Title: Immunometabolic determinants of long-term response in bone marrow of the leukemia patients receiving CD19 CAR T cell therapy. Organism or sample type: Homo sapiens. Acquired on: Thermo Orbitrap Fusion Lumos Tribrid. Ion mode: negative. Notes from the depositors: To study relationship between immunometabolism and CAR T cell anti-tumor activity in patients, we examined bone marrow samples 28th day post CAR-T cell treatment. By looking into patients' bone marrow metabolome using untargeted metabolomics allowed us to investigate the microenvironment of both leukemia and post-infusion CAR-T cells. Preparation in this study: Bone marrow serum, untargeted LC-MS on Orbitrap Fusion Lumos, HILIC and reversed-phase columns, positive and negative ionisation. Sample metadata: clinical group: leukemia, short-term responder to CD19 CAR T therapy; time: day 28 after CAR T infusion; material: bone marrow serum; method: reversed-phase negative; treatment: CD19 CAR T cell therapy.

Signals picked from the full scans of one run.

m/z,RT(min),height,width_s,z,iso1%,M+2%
617.0255,9.97,2.8e5,7,-,-,-
579.0647,9.97,2.5e5,8,-,-,-
775.5334,9.97,2.3e5,5,-,-,-
116.9957,9.97,2.0e5,6,-,-,-
313.2387,9.98,6.7e5,5,-,-,-
593.0246,9.98,2.4e5,8,-,-,-
610.2458,9.99,2.5e5,3,-,-,-
419.3020,10.00,9.7e5,2,-,-,-
606.3033,10.00,3.9e5,5,-,-,-
132.8678,10.00,2.1e5,6,-,-,-
455.0336,10.00,2.1e5,3,-,-,-
619.0212,10.01,2.5e5,9,-,-,-
643.0407,10.01,2.5e5,8,-,-,-
395.0329,10.01,2.4e5,9,-,-,-
557.0050,10.01,2.2e5,10,-,-,-
465.0550,10.01,2.2e5,6,-,-,-
349.2385,10.02,4.2e5,5,-,-,-
855.6598,10.02,3.8e5,42,-,-,-
325.2386,10.02,3.6e5,9,-,-,-
790.5404,10.02,3.2e5,25,-,-,-
771.5717,10.02,3.2e5,34,-,-,-
609.0382,10.02,2.3e5,6,-,-,-
294.9823,10.02,2.2e5,6,-,-,-
178.2950,10.03,6.4e5,28,-,-,-
575.0343,10.03,2.8e5,10,-,-,-
260.9162,10.03,2.6e5,13,-,-,-
136.8945,10.03,2.4e5,6,-,-,-
680.3190,10.05,4.0e5,2,-,-,-
898.5779,10.05,2.4e5,13,-,-,-
121.0444,10.05,2.2e5,12,-,-,-
128.9968,10.05,1.9e5,4,-,-,-
744.5553,10.06,6.0e5,64,-,-,-
607.0217,10.06,2.5e5,4,-,-,-
605.0252,10.06,1.9e5,6,-,-,-
251.0958,10.07,5.0e5,12,-,-,-
483.3694,10.07,3.5e5,3,-,-,-
829.6456,10.07,2.2e5,10,-,-,-
146.9233,10.08,9.4e5,87,-,-,-
816.5763,10.08,4.5e5,29,-,-,-
261.9140,10.08,4.3e5,83,-,-,-
833.6073,10.08,4.1e5,45,-,-,-
812.5819,10.08,4.1e5,49,-,-,-
685.5297,10.08,3.9e5,52,-,-,-
775.5976,10.08,3.3e5,25,-,-,-
104.9290,10.08,2.9e5,22,-,-,-
778.5612,10.08,2.8e5,15,-,-,-
767.5427,10.08,2.6e5,5,-,-,-
573.0374,10.08,2.5e5,9,-,-,-
145.9236,10.08,2.0e5,4,-,-,-
742.5394,10.10,4.1e5,66,-,-,-
148.9390,10.10,3.4e5,82,-,-,-
775.5334,10.10,2.6e5,15,-,-,-
595.0405,10.10,1.8e5,4,-,-,-
528.2639,10.11,5.2e5,22,-,-,-
285.1260,10.11,4.7e5,15,-,-,-
713.2618,10.11,3.5e5,3,-,-,-
424.9868,10.11,2.5e5,4,-,-,-
559.0022,10.11,2.3e5,8,-,-,-
190.9935,10.11,2.2e5,6,-,-,-
632.3191,10.12,4.7e5,4,-,-,-
575.0535,10.12,3.0e5,29,-,-,-
363.2541,10.13,5.0e5,4,-,-,-
319.2645,10.13,4.2e5,4,-,-,-
583.0208,10.14,2.1e5,4,-,-,-
660.2621,10.15,9.8e5,4,1,39,-
578.3025,10.15,9.8e5,4,1,29,34
736.2622,10.15,8.8e5,4,-,-,-
737.2620,10.15,8.5e5,4,1,58,-
1131.6635,10.15,5.4e5,3,-,-,-
691.2555,10.15,3.4e5,2,-,-,-
597.0557,10.15,3.2e5,30,-,-,-
613.0309,10.15,2.2e5,4,-,-,-
316.9860,10.15,2.2e5,4,-,-,-
339.2541,10.16,5.5e5,4,-,-,-
605.0247,10.16,2.1e5,4,-,-,-
479.3381,10.17,3.7e5,11,-,-,-
492.9927,10.17,2.1e5,8,-,-,-
639.0282,10.17,2.0e5,7,-,-,-
553.0311,10.18,2.8e5,14,-,-,-
102.9335,10.19,6.2e5,88,-,-,-
575.0344,10.19,2.5e5,5,-,-,-
116.9957,10.19,2.4e5,18,-,-,-
190.9282,10.19,2.3e5,3,-,-,-
520.2661,10.20,5.4e5,2,-,-,-
625.0501,10.20,2.6e5,12,-,-,-
173.9262,10.20,2.5e5,13,-,-,-
101.9337,10.20,2.5e5,21,-,-,-
103.9314,10.20,2.2e5,12,-,-,-
856.6046,10.21,1.2e6,78,1,44,-
832.6018,10.21,1.2e6,82,-,-,-
192.9288,10.21,1.0e6,93,-,-,-
340.8595,10.21,6.8e5,59,-,-,-
764.5228,10.21,2.0e5,5,-,-,-
285.0164,10.21,1.9e5,7,-,-,-
801.5487,10.22,9.6e5,70,-,-,-
829.5789,10.22,8.5e5,70,-,-,-
774.5300,10.22,5.4e5,67,-,-,-
770.5709,10.22,5.3e5,73,-,-,-
461.3276,10.22,3.3e5,4,-,-,-
880.6071,10.22,3.1e5,36,-,-,-
505.3358,10.22,2.8e5,25,-,-,-
609.0386,10.22,2.4e5,7,-,-,-
343.1401,10.22,2.3e5,4,-,-,-
164.9968,10.22,2.2e5,5,-,-,-
526.9961,10.22,2.1e5,4,-,-,-
341.8574,10.23,9.0e5,54,-,-,-
343.8531,10.23,3.9e5,47,-,-,-
740.5244,10.23,3.7e5,52,-,-,-
393.8356,10.23,3.1e5,18,-,-,-
599.0349,10.23,3.0e5,26,-,-,-
714.5085,10.23,2.9e5,11,-,-,-
391.0201,10.23,2.5e5,16,-,-,-
548.9989,10.23,2.3e5,11,-,-,-
424.9870,10.23,2.1e5,7,-,-,-
560.9987,10.24,2.6e5,7,-,-,-
375.0260,10.24,2.3e5,19,-,-,-
439.3435,10.25,4.4e5,2,-,-,-
877.5797,10.25,3.0e5,21,-,-,-
294.1826,10.25,2.4e5,17,-,-,-
579.0082,10.25,2.4e5,10,-,-,-
194.9882,10.25,2.2e5,6,-,-,-
192.9894,10.25,2.1e5,5,-,-,-
388.9857,10.26,2.5e5,8,-,-,-
607.0218,10.27,2.8e5,15,-,-,-
279.2327,10.28,8.6e5,5,-,-,-
667.2553,10.28,7.1e5,6,1,40,-
735.2431,10.28,5.0e5,8,-,-,-
700.3063,10.28,3.6e5,4,-,-,-
327.2544,10.28,3.2e5,4,-,-,-
816.1851,10.28,3.1e5,4,-,-,-
557.0051,10.28,3.0e5,13,-,-,-
621.0383,10.28,2.8e5,5,-,-,-
639.0275,10.28,2.6e5,9,-,-,-
581.0444,10.28,2.5e5,11,-,-,-
366.9829,10.28,2.4e5,8,-,-,-
608.3579,10.29,2.7e5,3,-,-,-
666.2568,10.29,2.7e5,4,-,-,-
627.0288,10.30,2.9e5,7,-,-,-
351.2541,10.30,2.7e5,8,-,-,-
714.2606,10.31,9.4e5,6,-,-,-
559.0023,10.31,2.6e5,6,-,-,-
258.9814,10.31,2.3e5,4,-,-,-
466.2942,10.32,5.7e5,8,-,-,-
435.3120,10.32,3.2e5,5,-,-,-
876.5762,10.32,4.8e5,70,-,-,-
437.3279,10.32,3.1e5,5,-,-,-
855.6599,10.32,2.7e5,15,-,-,-
421.0298,10.32,2.3e5,8,-,-,-
997.6272,10.33,6.7e5,4,1,49,-
571.0409,10.33,2.5e5,11,-,-,-
838.5973,10.33,2.4e5,12,-,-,-
550.9957,10.33,2.2e5,4,-,-,-
546.2815,10.35,7.0e5,3,-,-,-
581.2182,10.35,4.5e5,3,-,-,-
554.3257,10.35,2.8e5,4,-,-,-
479.3381,10.37,5.2e5,5,-,-,-
129.0557,10.37,2.6e5,42,-,-,-
104.9290,10.38,2.7e5,21,-,-,-
239.0925,10.39,6.9e5,2,-,-,-
505.3539,10.39,5.2e5,4,-,-,-
389.2697,10.39,5.2e5,12,-,-,-
617.0251,10.39,2.5e5,6,-,-,-
173.0030,10.39,2.0e5,4,-,-,-
687.5447,10.40,2.9e5,13,-,-,-
880.6069,10.40,2.6e5,9,-,-,-
1087.6946,10.40,2.5e5,9,-,-,-
458.9896,10.40,2.3e5,11,-,-,-
461.3278,10.41,3.9e5,16,-,-,-
545.0435,10.41,3.4e5,9,-,-,-
637.3537,10.41,2.5e5,6,-,-,-
481.3537,10.43,1.1e6,4,1,32,-
573.0371,10.43,3.1e5,14,-,-,-
423.0274,10.43,2.5e5,11,-,-,-
283.2642,10.43,2.3e5,4,-,-,-
764.5235,10.43,2.1e5,8,-,-,-
436.2838,10.44,8.5e5,3,-,-,-
640.2932,10.44,4.6e5,14,-,-,-
425.3279,10.44,3.5e5,16,-,-,-
121.0444,10.44,2.2e5,7,-,-,-
548.9990,10.44,2.2e5,6,-,-,-
342.8552,10.45,9.2e5,48,-,-,-
636.3504,10.45,6.8e5,16,-,-,-
391.8399,10.45,5.7e5,45,-,-,-
717.2927,10.45,5.1e5,15,1,51,-
716.2935,10.45,5.0e5,14,-,-,-
714.5088,10.45,3.9e5,24,-,-,-
515.0336,10.45,2.2e5,5,-,-,-
551.0149,10.45,2.2e5,5,-,-,-
613.0309,10.45,2.2e5,8,-,-,-
243.9091,10.45,2.0e5,8,-,-,-
149.9369,10.46,1.1e6,81,-,-,-
392.8379,10.46,6.4e5,22,-,-,-
393.8357,10.46,3.3e5,13,-,-,-
341.2698,10.47,8.0e5,4,-,-,-
558.3336,10.47,5.7e5,17,-,-,-
309.1458,10.47,2.5e5,4,-,-,-
812.5821,10.48,2.9e5,11,-,-,-
369.3009,10.49,4.4e5,6,-,-,-
877.5798,10.49,2.8e5,20,-,-,-
767.5432,10.49,2.6e5,15,-,-,-
157.0506,10.49,2.1e5,4,-,-,-
345.8342,10.49,2.0e5,8,-,-,-
464.3467,10.50,3.5e5,21,-,-,-
466.3621,10.50,3.2e5,3,-,-,-
449.0433,10.50,3.0e5,9,-,-,-
583.0022,10.50,2.9e5,7,-,-,-
639.0289,10.50,2.8e5,9,-,-,-
441.0366,10.50,2.5e5,11,-,-,-
372.1429,10.50,2.4e5,11,-,-,-
651.0274,10.52,2.4e5,8,-,-,-
918.5488,10.52,2.2e5,9,-,-,-
717.5198,10.52,2.0e5,7,-,-,-
613.0122,10.52,1.9e5,5,-,-,-
285.0165,10.53,2.2e5,5,-,-,-
422.9903,10.53,2.2e5,5,-,-,-
550.9958,10.53,2.0e5,5,-,-,-
353.2698,10.54,4.5e5,4,-,-,-
194.9243,10.54,4.4e5,89,-,-,-
507.2238,10.54,2.8e5,5,-,-,-
299.9463,10.54,2.7e5,11,-,-,-
375.0262,10.54,2.4e5,11,-,-,-
433.0829,10.55,1.1e6,2,-,-,-
514.0244,10.55,9.7e5,2,-,-,-
597.0558,10.55,3.1e5,17,-,-,-
521.3850,10.56,7.5e5,3,-,-,-
300.9389,10.56,2.9e5,7,-,-,-
547.0022,10.56,2.9e5,14,-,-,-
388.9858,10.56,2.6e5,3,-,-,-
503.0339,10.56,2.3e5,12,-,-,-
647.0519,10.57,2.2e5,5,-,-,-
395.0330,10.58,2.5e5,9,-,-,-
393.8358,10.58,2.4e5,5,-,-,-
552.3311,10.59,4.9e5,10,-,-,-
571.0411,10.59,2.9e5,5,-,-,-
483.3694,10.60,1.3e6,5,1,29,-
449.3278,10.60,3.6e5,3,-,-,-
372.1428,10.60,2.7e5,4,-,-,-
391.2855,10.61,1.3e6,7,-,-,-
443.0336,10.61,2.5e5,14,-,-,-
514.9958,10.61,2.1e5,4,-,-,-
825.5488,10.62,1.0e6,70,-,-,-
271.2278,10.62,5.3e5,2,-,-,-
548.9992,10.62,2.8e5,11,-,-,-
366.9830,10.62,2.6e5,8,-,-,-
375.0257,10.62,2.6e5,2,-,-,-
551.0151,10.62,2.5e5,4,-,-,-
417.3016,10.64,8.6e5,3,-,-,-
178.2986,10.65,6.5e5,7,-,-,-
388.9859,10.65,2.8e5,14,-,-,-
614.3472,10.66,4.6e5,8,-,-,-
581.0447,10.66,2.6e5,11,-,-,-
575.0536,10.66,2.4e5,7,-,-,-
507.3691,10.67,4.1e5,23,-,-,-
537.0382,10.67,2.7e5,8,-,-,-
285.0164,10.69,2.6e5,10,-,-,-
129.0557,10.69,2.3e5,4,-,-,-
437.3277,10.70,1.0e6,3,-,-,-
469.3537,10.70,7.3e5,2,-,-,-
553.0316,10.70,3.0e5,9,-,-,-
517.3896,10.71,2.6e5,4,-,-,-
470.9891,10.71,2.6e5,8,-,-,-
482.9899,10.71,2.4e5,8,-,-,-
573.0376,10.72,3.0e5,17,-,-,-
629.0611,10.72,2.5e5,5,-,-,-
451.3434,10.73,7.8e5,6,-,-,-
297.2437,10.74,1.1e6,3,-,-,-
514.9958,10.74,2.8e5,8,-,-,-
509.3848,10.75,9.6e5,6,-,-,-
277.0099,10.75,3.2e5,15,-,-,-
421.0298,10.75,3.0e5,19,-,-,-
330.9823,10.75,2.7e5,7,-,-,-
341.0228,10.75,2.5e5,4,-,-,-
485.3850,10.76,1.2e6,2,-,-,-
530.3255,10.76,1.1e6,10,1,30,-
647.0518,10.76,3.1e5,18,-,-,-
395.0331,10.76,2.8e5,5,-,-,-
306.9824,10.76,2.5e5,11,-,-,-
537.4162,10.76,2.4e5,6,-,-,-
393.3011,10.78,9.4e5,3,-,-,-
178.2950,10.78,7.0e5,14,-,-,-
675.0468,10.78,3.0e5,10,-,-,-
535.4006,10.79,9.4e5,4,-,-,-
405.3015,10.79,3.3e5,5,-,-,-
503.0341,10.79,2.7e5,8,-,-,-
515.3742,10.80,1.0e6,4,-,-,-
466.3621,10.80,4.4e5,3,-,-,-
894.5479,10.80,3.7e5,9,-,-,-
551.0150,10.80,3.2e5,8,-,-,-
129.0557,10.80,3.0e5,5,-,-,-
191.0135,10.80,2.4e5,4,-,-,-
221.0039,10.81,3.0e5,5,-,-,-
178.2985,10.82,5.9e5,4,-,-,-
461.3275,10.82,3.1e5,7,-,-,-
369.1740,10.84,6.0e5,23,-,-,-
233.0042,10.84,3.9e5,21,-,-,-
325.1845,10.84,3.1e5,10,-,-,-
469.3901,10.84,2.8e5,2,-,-,-
319.0388,10.84,2.6e5,5,-,-,-
134.8652,10.84,2.4e5,4,-,-,-
489.3587,10.85,1.2e6,7,-,-,-
766.5395,10.85,6.1e5,54,-,-,-
625.0503,10.85,4.2e5,27,-,-,-
651.0274,10.85,4.1e5,16,-,-,-
647.0155,10.85,3.4e5,4,-,-,-
599.0353,10.85,3.3e5,20,-,-,-
816.5321,10.85,3.2e5,7,-,-,-
581.0054,10.85,3.1e5,4,-,-,-
575.0347,10.85,3.0e5,16,-,-,-
485.3848,10.88,7.1e5,3,-,-,-
188.9979,10.89,4.7e5,34,-,-,-
258.9814,10.89,3.6e5,24,-,-,-
263.0120,10.90,3.9e5,26,-,-,-
553.0315,10.90,3.5e5,6,-,-,-
595.0412,10.90,3.4e5,4,-,-,-
412.9869,10.90,3.3e5,22,-,-,-
465.0368,10.90,2.9e5,4,-,-,-
466.3622,10.91,4.5e5,8,-,-,-
597.0556,10.91,4.1e5,24,-,-,-
573.0378,10.91,3.7e5,8,-,-,-
206.9883,10.91,3.6e5,40,-,-,-
675.0456,10.91,3.4e5,5,-,-,-
571.0022,10.91,2.8e5,4,-,-,-
516.9930,10.91,2.7e5,4,-,-,-
451.1641,10.92,9.9e5,3,-,-,-
303.2331,10.92,9.4e5,2,-,-,-
433.3327,10.92,5.4e5,4,-,-,-
131.0350,10.92,4.8e5,17,-,-,-
525.0560,10.92,4.7e5,53,-,-,-
273.0979,10.92,4.3e5,3,-,-,-
164.9968,10.92,3.9e5,24,-,-,-
253.0102,10.92,3.8e5,12,-,-,-
510.2534,10.92,3.3e5,6,-,-,-
579.0086,10.92,3.1e5,3,-,-,-
693.0364,10.92,2.7e5,4,-,-,-
507.3692,10.93,4.6e5,7,-,-,-
205.0093,10.93,4.1e5,36,-,-,-
458.9897,10.93,3.7e5,30,-,-,-
492.9933,10.93,3.5e5,4,-,-,-
482.9899,10.93,3.0e5,8,-,-,-
470.9895,10.93,2.8e5,4,-,-,-
173.0030,10.94,3.4e5,21,-,-,-
307.0189,10.94,3.3e5,19,-,-,-
117.0193,10.94,2.8e5,5,-,-,-
230.9882,10.95,4.5e5,33,-,-,-
422.9904,10.95,3.6e5,22,-,-,-
388.9860,10.95,3.5e5,6,-,-,-
306.9824,10.95,3.1e5,7,-,-,-
480.3098,10.97,6.8e5,15,-,-,-
190.9936,10.97,3.8e5,34,-,-,-
547.0023,10.97,3.6e5,8,-,-,-
437.3277,10.97,3.6e5,3,-,-,-
285.0163,10.97,3.3e5,8,-,-,-
128.9968,10.97,3.2e5,34,-,-,-
127.0012,10.98,4.4e5,20,-,-,-
591.4636,10.98,4.2e5,3,-,-,-
512.4037,10.99,4.5e5,4,-,-,-
265.0102,10.99,3.8e5,77,-,-,-
523.0403,11.00,3.9e5,37,-,-,-
389.0227,11.01,4.3e5,28,-,-,-
441.0368,11.01,4.0e5,23,-,-,-
246.9814,11.01,3.9e5,61,-,-,-
533.0250,11.01,3.6e5,5,-,-,-
453.3590,11.02,1.3e6,5,-,-,-
419.3171,11.02,9.6e5,8,-,-,-
459.0276,11.02,8.6e5,54,-,-,-
493.3900,11.02,8.5e5,8,-,-,-
523.0222,11.02,8.3e5,12,-,-,-
399.3270,11.02,8.1e5,2,-,-,-
429.0369,11.02,7.4e5,50,-,-,-
259.0822,11.02,6.8e5,8,-,-,-
627.0298,11.02,6.0e5,10,-,-,-
465.0549,11.02,5.8e5,54,-,-,-
609.0390,11.02,5.4e5,14,-,-,-
136.8917,11.02,5.4e5,4,-,-,-
587.0359,11.02,5.2e5,16,-,-,-
548.9996,11.02,5.1e5,15,-,-,-
427.1638,11.02,5.0e5,4,-,-,-
559.0028,11.02,4.5e5,8,-,-,-
524.9995,11.02,4.5e5,27,-,-,-
537.0384,11.02,4.4e5,11,-,-,-
581.0448,11.02,4.4e5,12,-,-,-
615.0089,11.02,4.4e5,22,-,-,-
369.1932,11.02,4.4e5,21,-,-,-
525.0373,11.02,4.3e5,19,-,-,-
130.9290,11.02,4.2e5,2,-,-,-
609.0182,11.02,4.1e5,11,-,-,-
545.0436,11.02,4.1e5,33,-,-,-
605.0265,11.02,3.8e5,8,-,-,-
449.0434,11.02,3.6e5,23,-,-,-
471.2424,11.02,3.5e5,6,-,-,-
231.9317,11.03,7.8e5,5,-,-,-
287.1136,11.03,7.7e5,9,-,-,-
273.0979,11.03,7.7e5,4,-,-,-
329.1608,11.03,6.9e5,8,-,-,-
325.1845,11.03,5.8e5,7,-,-,-
345.1555,11.03,5.6e5,5,-,-,-
559.4732,11.03,5.5e5,14,-,-,-
443.0338,11.03,5.1e5,17,-,-,-
128.9285,11.03,4.9e5,16,-,-,-
271.1186,11.03,4.8e5,7,-,-,-
